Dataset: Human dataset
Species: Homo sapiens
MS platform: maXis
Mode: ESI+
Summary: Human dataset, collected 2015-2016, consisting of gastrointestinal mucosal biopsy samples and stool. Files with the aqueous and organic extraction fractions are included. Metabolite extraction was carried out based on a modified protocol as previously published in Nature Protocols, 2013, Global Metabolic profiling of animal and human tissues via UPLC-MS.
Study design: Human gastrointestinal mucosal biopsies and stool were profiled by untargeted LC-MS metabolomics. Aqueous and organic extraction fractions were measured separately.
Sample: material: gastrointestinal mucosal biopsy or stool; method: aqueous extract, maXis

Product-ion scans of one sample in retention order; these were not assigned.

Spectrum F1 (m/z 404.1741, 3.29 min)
# +++ (over 25%)
112.086 129.103 133.065 136.072 173.124 224.101 266.104 271.099 386.166 402.173

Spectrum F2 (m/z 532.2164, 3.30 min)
# ++ (5 to 25%)
231.065 265.083 275.092 276.091 297.112 342.105 475.150 532.219
# +++ (over 25%)
473.142 474.145

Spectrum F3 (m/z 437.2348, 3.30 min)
# ++ (5 to 25%)
120.083 129.102 166.086 171.116 180.077 293.147 308.161 378.207 435.203
# +++ (over 25%)
437.234

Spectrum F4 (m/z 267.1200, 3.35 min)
# ++ (5 to 25%)
150.092 189.096 265.187
# +++ (over 25%)
122.077 159.035 178.088 178.125 219.113 225.075 267.120

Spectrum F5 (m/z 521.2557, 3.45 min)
# ++ (5 to 25%)
136.074 166.087 221.050 239.059 280.171 281.069 299.078
# +++ (over 25%)
120.081 279.170 521.255

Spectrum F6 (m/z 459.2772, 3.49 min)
# ++ (5 to 25%)
136.076 215.138 250.114 284.104 297.110 315.125 371.111
# +++ (over 25%)
283.096 325.104 343.117

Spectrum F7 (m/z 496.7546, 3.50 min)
# +++ (over 25%)
187.106 199.181 237.133 254.160 265.107 352.160 442.241 470.238 488.244 495.242

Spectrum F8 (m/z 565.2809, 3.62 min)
# + (up to 5%)
110.073 120.081 129.104 180.102 182.079 233.159 235.105 347.158
# ++ (5 to 25%)
181.098
# +++ (over 25%)
565.281

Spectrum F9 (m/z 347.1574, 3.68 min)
# ++ (5 to 25%)
156.077
# +++ (over 25%)
120.081 148.073 187.142 204.062 222.076 247.144 249.123 267.065 347.157

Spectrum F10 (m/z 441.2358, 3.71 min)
# ++ (5 to 25%)
120.082 136.075 215.136 229.155 243.126 298.146 299.137 317.156 441.235
# +++ (over 25%)
316.153

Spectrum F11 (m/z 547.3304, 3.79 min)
# +++ (over 25%)
129.102 133.085 136.076 178.119 189.088 198.073 201.123 266.094 291.129 545.308

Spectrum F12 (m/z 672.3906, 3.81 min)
# +++ (over 25%)
187.071 199.180 240.098 242.151 243.133 245.107 260.157 315.130 428.214 672.391

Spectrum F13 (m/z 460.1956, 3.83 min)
# ++ (5 to 25%)
280.153 292.117 415.298
# +++ (over 25%)
137.059 180.102 206.081 306.134 311.091 324.144 460.196

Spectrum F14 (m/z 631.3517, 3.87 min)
# +++ (over 25%)
129.104 133.087 155.071 201.121 227.103 231.097 243.135 315.159 400.247 428.254

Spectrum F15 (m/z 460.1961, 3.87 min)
# ++ (5 to 25%)
136.077 206.080 415.294
# +++ (over 25%)
120.081 129.103 137.060 180.100 280.154 306.135 460.198

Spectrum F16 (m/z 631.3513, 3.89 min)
# +++ (over 25%)
120.081 133.086 155.070 297.153 315.166 382.245 400.254 410.233 428.245 629.315

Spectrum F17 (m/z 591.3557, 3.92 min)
# +++ (over 25%)
110.072 120.081 133.084 166.086 177.111 180.098 201.121 229.157 231.100 301.146

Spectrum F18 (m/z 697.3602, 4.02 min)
# + (up to 5%)
129.102 136.075 180.103 181.101 227.103 300.159 330.156 350.139 695.270
# +++ (over 25%)
697.360

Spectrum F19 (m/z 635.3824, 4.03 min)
# +++ (over 25%)
120.081 129.104 133.086 177.112 215.138 256.094 315.133 331.161 479.195 633.393

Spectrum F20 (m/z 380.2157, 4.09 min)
# ++ (5 to 25%)
164.070 180.101 188.069 219.150 277.098 279.170
# +++ (over 25%)
120.081 176.105 178.032 238.053

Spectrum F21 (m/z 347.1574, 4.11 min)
# ++ (5 to 25%)
162.090 180.102 215.068 233.087 239.103
# +++ (over 25%)
164.070 204.062 228.104 314.150 347.157

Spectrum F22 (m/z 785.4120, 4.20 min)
# + (up to 5%)
167.088 180.104 182.080 201.086 229.154 494.212 695.333 766.249 783.313
# +++ (over 25%)
785.414

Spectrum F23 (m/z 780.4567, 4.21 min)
# +++ (over 25%)
133.087 136.074 155.070 177.112 180.101 337.174 763.427 764.432 780.454 780.462

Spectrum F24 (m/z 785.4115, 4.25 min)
# + (up to 5%)
159.090 215.140 287.155 429.227 441.265 451.210 456.244 464.195
# ++ (5 to 25%)
180.102
# +++ (over 25%)
785.412

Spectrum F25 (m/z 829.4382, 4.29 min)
# + (up to 5%)
155.069 211.090 213.128 215.137 363.174 400.188 474.126 491.185 644.011
# +++ (over 25%)
829.438

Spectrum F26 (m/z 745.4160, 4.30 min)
# + (up to 5%)
180.099 387.079
# ++ (5 to 25%)
166.094 305.188 345.154 433.229 742.385 743.235 743.385
# +++ (over 25%)
745.417

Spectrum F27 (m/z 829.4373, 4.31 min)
# + (up to 5%)
114.101 136.076 180.099 211.090 343.154 383.238 586.297 644.014 827.280
# +++ (over 25%)
829.441

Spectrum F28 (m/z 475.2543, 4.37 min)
# ++ (5 to 25%)
125.070 171.075 181.104 183.076 185.165 194.119 290.148 350.173
# +++ (over 25%)
180.101 475.254

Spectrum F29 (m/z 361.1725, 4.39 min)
# ++ (5 to 25%)
130.067 176.105 180.102 187.142 205.069 315.141
# +++ (over 25%)
170.060 204.060 273.122 361.172

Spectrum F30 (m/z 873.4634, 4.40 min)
# + (up to 5%)
156.073 558.202 580.188 871.499
# ++ (5 to 25%)
129.101 180.101 182.081 304.168 871.444
# +++ (over 25%)
873.462

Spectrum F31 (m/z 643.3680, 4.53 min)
# + (up to 5%)
181.105
# ++ (5 to 25%)
138.091 166.086 168.102 245.164 306.188
# +++ (over 25%)
180.102 305.185

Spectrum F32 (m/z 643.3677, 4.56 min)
# ++ (5 to 25%)
138.091 166.086 168.102 181.105 245.165 306.189
# +++ (over 25%)
180.101 305.185

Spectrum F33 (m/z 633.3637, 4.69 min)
# ++ (5 to 25%)
133.086 166.086 180.101 305.183 344.169 391.186 466.235 510.222 511.228
# +++ (over 25%)
343.164

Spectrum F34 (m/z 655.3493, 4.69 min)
# ++ (5 to 25%)
305.186 359.165 484.248 510.224 511.220 652.342 653.337
# +++ (over 25%)
180.100 652.840 655.349

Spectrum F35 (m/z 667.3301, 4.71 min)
# ++ (5 to 25%)
180.101 343.164 373.173 499.265 510.222 636.308
# +++ (over 25%)
466.231 467.237 468.246 635.304

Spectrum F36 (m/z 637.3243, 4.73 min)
# + (up to 5%)
346.178 513.241
# ++ (5 to 25%)
470.260 512.239
# +++ (over 25%)
343.166 344.174 345.176 469.257 637.324

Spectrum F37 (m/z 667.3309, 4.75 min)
# ++ (5 to 25%)
180.102 373.175 438.202 499.266 510.218 636.307
# +++ (over 25%)
466.232 467.239 468.244 635.305

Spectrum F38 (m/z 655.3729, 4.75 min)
# +++ (over 25%)
133.086 166.083 180.102 305.185 329.069 344.169 466.114 595.188 652.336 653.336

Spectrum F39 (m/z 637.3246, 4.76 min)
# + (up to 5%)
513.241
# ++ (5 to 25%)
469.257 470.259 512.239
# +++ (over 25%)
343.166 344.174 345.176 637.324

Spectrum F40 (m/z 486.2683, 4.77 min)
# ++ (5 to 25%)
343.174 345.142 362.189
# +++ (over 25%)
361.186 486.269

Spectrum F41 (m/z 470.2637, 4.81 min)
# + (up to 5%)
126.091
# ++ (5 to 25%)
166.086 180.101 285.159 344.171 346.183
# +++ (over 25%)
345.179 470.263

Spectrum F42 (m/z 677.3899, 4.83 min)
# +++ (over 25%)
126.092 133.087 166.085 180.102 229.159 305.183 376.159 416.210 449.184 675.342

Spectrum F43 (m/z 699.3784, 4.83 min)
# ++ (5 to 25%)
177.112 294.111 305.183 697.358 697.371
# +++ (over 25%)
133.085 180.102 696.367 696.871 699.374

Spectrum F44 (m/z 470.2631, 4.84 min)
# ++ (5 to 25%)
166.086 178.087 180.102 271.139 285.159 303.170 344.172 346.184
# +++ (over 25%)
345.180 470.263

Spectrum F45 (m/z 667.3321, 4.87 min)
# +++ (over 25%)
373.175 466.232 467.236 468.242 499.267 510.220 511.221 622.030 635.304 636.310

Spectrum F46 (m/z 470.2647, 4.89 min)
# + (up to 5%)
285.160
# ++ (5 to 25%)
166.086 180.102 344.171 346.183
# +++ (over 25%)
345.181 470.265

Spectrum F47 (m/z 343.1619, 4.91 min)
# ++ (5 to 25%)
107.050 120.082 163.076 168.101 180.103 196.098 206.081 253.156 295.148
# +++ (over 25%)
343.161

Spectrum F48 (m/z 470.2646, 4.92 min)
# ++ (5 to 25%)
166.087 180.101 285.158 344.172 346.183
# +++ (over 25%)
345.181 470.264

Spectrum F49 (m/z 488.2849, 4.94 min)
# ++ (5 to 25%)
180.102 184.108 197.110 345.143 488.285
# +++ (over 25%)
178.097 196.108

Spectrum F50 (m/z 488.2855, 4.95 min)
# ++ (5 to 25%)
110.072 180.102 184.107 197.110 345.143 488.285
# +++ (over 25%)
178.097 196.108

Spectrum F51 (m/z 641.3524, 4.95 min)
# ++ (5 to 25%)
344.170 345.176 359.159 467.228 499.260 591.316
# +++ (over 25%)
466.231 484.242 485.245 498.257

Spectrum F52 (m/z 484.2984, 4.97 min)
# ++ (5 to 25%)
178.096 180.101 345.143 359.193 438.295
# +++ (over 25%)
110.072 156.076 196.107 361.185 484.300

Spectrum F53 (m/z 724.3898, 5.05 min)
# + (up to 5%)
309.144
# ++ (5 to 25%)
475.224 601.311
# +++ (over 25%)
474.224 599.308 600.310 724.390

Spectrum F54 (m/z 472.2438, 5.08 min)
# + (up to 5%)
124.076
# ++ (5 to 25%)
168.065 181.105 303.169 347.159
# +++ (over 25%)
180.102

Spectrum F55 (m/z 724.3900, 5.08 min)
# + (up to 5%)
303.167 601.315 722.368
# ++ (5 to 25%)
180.100 307.127 475.227 600.306
# +++ (over 25%)
474.223 599.307 724.389

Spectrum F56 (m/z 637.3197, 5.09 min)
# ++ (5 to 25%)
180.101
# +++ (over 25%)
343.165 344.172 472.242 484.243 510.221 511.226 591.317 635.308 637.320

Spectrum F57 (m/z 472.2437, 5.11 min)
# + (up to 5%)
124.076 168.065 470.261
# ++ (5 to 25%)
181.105 303.169 345.180 347.160 348.163
# +++ (over 25%)
180.102

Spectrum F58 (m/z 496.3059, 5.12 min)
# + (up to 5%)
104.105
# ++ (5 to 25%)
125.001 180.100 373.209 400.343 417.355
# +++ (over 25%)
184.073 398.340 399.343 416.351

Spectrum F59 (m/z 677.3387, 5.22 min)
# +++ (over 25%)
303.169 324.105 342.116 416.217 431.181 474.218 516.233 534.253 541.302 625.328

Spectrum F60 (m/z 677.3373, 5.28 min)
# +++ (over 25%)
126.091 180.100 324.106 342.116 416.218 431.179 474.216 516.235 534.236 677.335

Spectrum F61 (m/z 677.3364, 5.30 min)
# +++ (over 25%)
126.092 180.101 303.166 324.107 325.112 342.118 416.216 474.231 516.232 532.264

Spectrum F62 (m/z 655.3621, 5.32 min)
# ++ (5 to 25%)
347.162 373.171 466.231 467.239 468.243 591.311 592.322
# +++ (over 25%)
180.101 498.257 499.260

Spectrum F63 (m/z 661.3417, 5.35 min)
# +++ (over 25%)
166.086 180.101 181.129 303.171 305.178 335.159 353.168 433.199 509.222 517.232

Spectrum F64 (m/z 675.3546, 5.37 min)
# +++ (over 25%)
166.087 180.102 228.085 273.159 324.105 338.119 500.235 516.228 518.250 519.247

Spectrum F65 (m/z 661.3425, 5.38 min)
# +++ (over 25%)
166.084 180.101 259.167 303.171 335.156 353.166 416.214 508.202 518.245 534.233

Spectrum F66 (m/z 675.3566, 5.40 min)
# +++ (over 25%)
180.102 228.085 273.158 291.170 324.106 430.330 431.177 500.241 516.231 518.247

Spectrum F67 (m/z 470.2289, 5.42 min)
# ++ (5 to 25%)
151.041 168.101 181.103 303.172 347.161 348.163 468.234
# +++ (over 25%)
180.102 345.143 346.146

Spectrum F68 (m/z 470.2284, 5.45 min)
# + (up to 5%)
187.144
# ++ (5 to 25%)
138.056 157.057 168.101 303.168 346.146 347.159 348.129
# +++ (over 25%)
180.102 345.144

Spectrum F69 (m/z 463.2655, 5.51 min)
# +++ (over 25%)
133.070 152.058 166.090 180.101 253.105 294.114 296.161 338.133 432.214 444.309

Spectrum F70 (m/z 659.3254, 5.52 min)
# ++ (5 to 25%)
280.084 291.133 301.150 308.111 516.237
# +++ (over 25%)
166.087 180.100 303.169 331.159 433.195

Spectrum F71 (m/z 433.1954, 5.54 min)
# +++ (over 25%)
161.130 166.085 180.100 220.099 248.089 266.101 273.220 388.169 414.335 433.199

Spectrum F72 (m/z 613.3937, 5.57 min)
# + (up to 5%)
248.182
# ++ (5 to 25%)
122.097 164.107 180.101 183.121 289.189 308.204
# +++ (over 25%)
182.118 247.180 307.201

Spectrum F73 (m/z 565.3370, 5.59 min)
# ++ (5 to 25%)
300.183 316.174 412.260 424.253 548.334
# +++ (over 25%)
315.169 422.242 423.246 441.260 547.325

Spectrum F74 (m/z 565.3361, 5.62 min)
# ++ (5 to 25%)
299.176 300.182 316.175 424.255 440.252 441.258
# +++ (over 25%)
315.169 422.243 423.249 547.327

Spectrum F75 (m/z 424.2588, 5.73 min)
# ++ (5 to 25%)
225.138 227.153 241.167 286.159 299.174 302.187 424.256
# +++ (over 25%)
285.158 300.182 301.186

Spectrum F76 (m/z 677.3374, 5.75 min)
# +++ (over 25%)
180.102 206.080 303.169 324.106 335.161 351.154 353.169 518.245 519.233 644.318

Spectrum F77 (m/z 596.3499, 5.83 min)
# ++ (5 to 25%)
180.102 302.160 346.181 468.243 593.328 596.349
# +++ (over 25%)
345.179 428.251 470.263 471.267

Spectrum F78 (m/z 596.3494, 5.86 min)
# ++ (5 to 25%)
166.085 180.101 300.180 346.182 468.241 593.327
# +++ (over 25%)
345.180 470.263 471.266 596.350

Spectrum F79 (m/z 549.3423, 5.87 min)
# ++ (5 to 25%)
301.186 424.258 425.265 426.270
# +++ (over 25%)
299.175 300.183 549.342

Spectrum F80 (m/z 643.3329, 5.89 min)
# +++ (over 25%)
166.088 180.101 196.133 210.112 303.169 304.174 321.216 335.195 500.230 517.250

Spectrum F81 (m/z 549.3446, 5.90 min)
# ++ (5 to 25%)
301.186 424.259 425.266 426.270
# +++ (over 25%)
299.176 300.184 549.344

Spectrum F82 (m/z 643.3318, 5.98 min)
# +++ (over 25%)
180.101 210.113 275.174 291.167 293.181 303.167 331.165 335.192 432.214 643.326

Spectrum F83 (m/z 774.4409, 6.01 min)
# ++ (5 to 25%)
180.102 345.181 358.184 470.268 482.260 490.345 650.356
# +++ (over 25%)
357.180 649.359 774.440

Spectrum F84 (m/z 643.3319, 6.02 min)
# +++ (over 25%)
150.091 168.102 180.101 275.174 291.167 293.186 303.168 432.212 500.233 643.330

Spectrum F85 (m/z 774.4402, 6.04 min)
# ++ (5 to 25%)
358.184 468.164 470.264 482.263 490.348
# +++ (over 25%)
180.102 357.179 649.359 650.364 774.440

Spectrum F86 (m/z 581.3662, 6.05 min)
# ++ (5 to 25%)
180.101 301.184 422.238 423.253
# +++ (over 25%)
299.175 300.182 424.257 425.262 549.339 550.342

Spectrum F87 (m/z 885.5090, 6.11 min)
# ++ (5 to 25%)
180.100 343.161 466.233 468.247 591.312 592.317 760.422 761.429 883.492
# +++ (over 25%)
885.509

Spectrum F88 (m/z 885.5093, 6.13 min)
# ++ (5 to 25%)
180.102 343.165 466.235 468.250 591.314 593.330 760.427 761.432 883.494
# +++ (over 25%)
885.510

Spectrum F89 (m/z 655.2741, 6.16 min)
# + (up to 5%)
168.100 180.101 291.170 293.194 303.169 309.179 482.229 596.263 597.264
# +++ (over 25%)
655.275

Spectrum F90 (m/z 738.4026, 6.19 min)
# + (up to 5%)
126.092 309.141
# ++ (5 to 25%)
181.105 305.186 435.229
# +++ (over 25%)
180.102 434.227

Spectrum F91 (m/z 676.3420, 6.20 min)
# +++ (over 25%)
180.100 206.080 207.079 303.169 314.137 331.165 519.233 520.235 552.264 644.316

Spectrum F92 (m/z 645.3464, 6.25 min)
# + (up to 5%)
126.092 206.081 275.171
# ++ (5 to 25%)
181.106 303.166 305.183 342.214 435.210 500.226
# +++ (over 25%)
180.102

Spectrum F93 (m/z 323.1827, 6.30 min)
# ++ (5 to 25%)
108.084 136.109 180.099 195.112 196.134 209.049 251.110 301.154 321.299
# +++ (over 25%)
323.181

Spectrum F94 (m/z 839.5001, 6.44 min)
# ++ (5 to 25%)
390.199
# +++ (over 25%)
180.102 298.165 422.239 423.250 515.283 547.327 548.329 590.347 839.503

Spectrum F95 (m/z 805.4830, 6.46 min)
# ++ (5 to 25%)
148.112 181.105 209.127 388.219 501.307 514.309 617.322
# +++ (over 25%)
180.101 305.184 513.306

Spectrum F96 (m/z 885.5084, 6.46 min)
# ++ (5 to 25%)
344.170 469.250 595.342 761.425
# +++ (over 25%)
343.162 468.249 593.332 594.334 760.425 885.508

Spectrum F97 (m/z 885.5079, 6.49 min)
# ++ (5 to 25%)
180.100
# +++ (over 25%)
343.163 344.167 468.248 469.252 593.333 594.332 760.426 883.491 885.505

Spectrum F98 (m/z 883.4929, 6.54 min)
# ++ (5 to 25%)
180.101 343.162 466.232 490.351 758.414 760.424
# +++ (over 25%)
468.246 593.326 881.477 883.493

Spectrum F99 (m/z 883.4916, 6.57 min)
# ++ (5 to 25%)
168.101 430.332 468.247 758.404
# +++ (over 25%)
343.164 466.228 490.348 593.331 881.470 883.494

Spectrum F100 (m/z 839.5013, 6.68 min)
# ++ (5 to 25%)
293.186 305.184 470.268 490.347 595.346 715.419 716.425 837.486
# +++ (over 25%)
180.102 839.502

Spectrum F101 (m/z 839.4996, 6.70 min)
# ++ (5 to 25%)
168.102 470.269 490.351 545.290 590.336 595.350 715.421 716.430
# +++ (over 25%)
180.100 839.506

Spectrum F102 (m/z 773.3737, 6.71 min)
# +++ (over 25%)
180.102 314.139 357.177 358.128 439.213 481.204 483.209 484.227 648.282 773.369

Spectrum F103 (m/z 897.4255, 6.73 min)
# +++ (over 25%)
180.098 293.183 549.354 587.279 588.283 595.347 603.242 736.324 754.329 879.423

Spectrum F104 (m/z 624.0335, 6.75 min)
# + (up to 5%)
558.016
# ++ (5 to 25%)
477.989 540.005
# +++ (over 25%)
622.029

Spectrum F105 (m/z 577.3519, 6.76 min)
# ++ (5 to 25%)
120.080 180.099 196.069 275.183 329.116 450.151
# +++ (over 25%)
168.101 505.336 575.311 577.350

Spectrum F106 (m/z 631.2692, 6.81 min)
# ++ (5 to 25%)
180.102 283.108 297.124 311.136 444.190
# +++ (over 25%)
285.158 462.198 488.169 506.179 507.184

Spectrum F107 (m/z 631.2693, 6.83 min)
# ++ (5 to 25%)
180.102 297.123
# +++ (over 25%)
285.160 311.139 462.200 463.204 488.169 506.176 507.184 631.269

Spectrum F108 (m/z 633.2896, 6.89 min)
# ++ (5 to 25%)
465.218
# +++ (over 25%)
166.086 180.103 285.159 299.137 311.136 345.143 446.206 464.215 506.181

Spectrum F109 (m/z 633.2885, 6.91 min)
# ++ (5 to 25%)
166.085 168.101 286.160 299.137 506.182
# +++ (over 25%)
180.101 285.157 345.144 446.207 464.215

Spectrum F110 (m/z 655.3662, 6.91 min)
# + (up to 5%)
363.181
# ++ (5 to 25%)
162.089 168.099 180.102 206.081 239.109 400.218 622.023 653.258
# +++ (over 25%)
238.105

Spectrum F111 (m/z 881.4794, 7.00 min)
# ++ (5 to 25%)
180.100 465.221 466.226 590.298 593.330 595.342 756.384
# +++ (over 25%)
464.215 589.299 881.478

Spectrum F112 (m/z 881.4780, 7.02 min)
# ++ (5 to 25%)
180.102 297.121 305.183 347.150 590.302 591.312
# +++ (over 25%)
464.217 465.222 589.298 881.469

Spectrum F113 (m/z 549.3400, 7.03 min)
# ++ (5 to 25%)
134.097 181.103 255.146 258.166 299.174 300.184 422.239 547.359
# +++ (over 25%)
180.101 257.163

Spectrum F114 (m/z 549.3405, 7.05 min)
# ++ (5 to 25%)
126.093 134.098 181.105 258.166 299.176 300.182 422.247 547.355
# +++ (over 25%)
180.101 257.165

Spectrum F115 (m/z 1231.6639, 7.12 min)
# ++ (5 to 25%)
349.137 367.157 385.141 456.217 511.228 633.299
# +++ (over 25%)
510.226 635.310 636.314 1231.667

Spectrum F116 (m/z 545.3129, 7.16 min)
# +++ (over 25%)
107.081 133.099 162.089 180.102 255.148 256.134 299.173 300.184 422.248 543.327

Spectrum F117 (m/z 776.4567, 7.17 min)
# + (up to 5%)
286.142
# ++ (5 to 25%)
181.106 303.165 305.186 360.199
# +++ (over 25%)
180.102 359.196 484.279 485.284

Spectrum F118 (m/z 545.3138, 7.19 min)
# ++ (5 to 25%)
168.102 187.145 219.136 299.169 422.248
# +++ (over 25%)
180.100 181.103 255.146 525.301 543.324
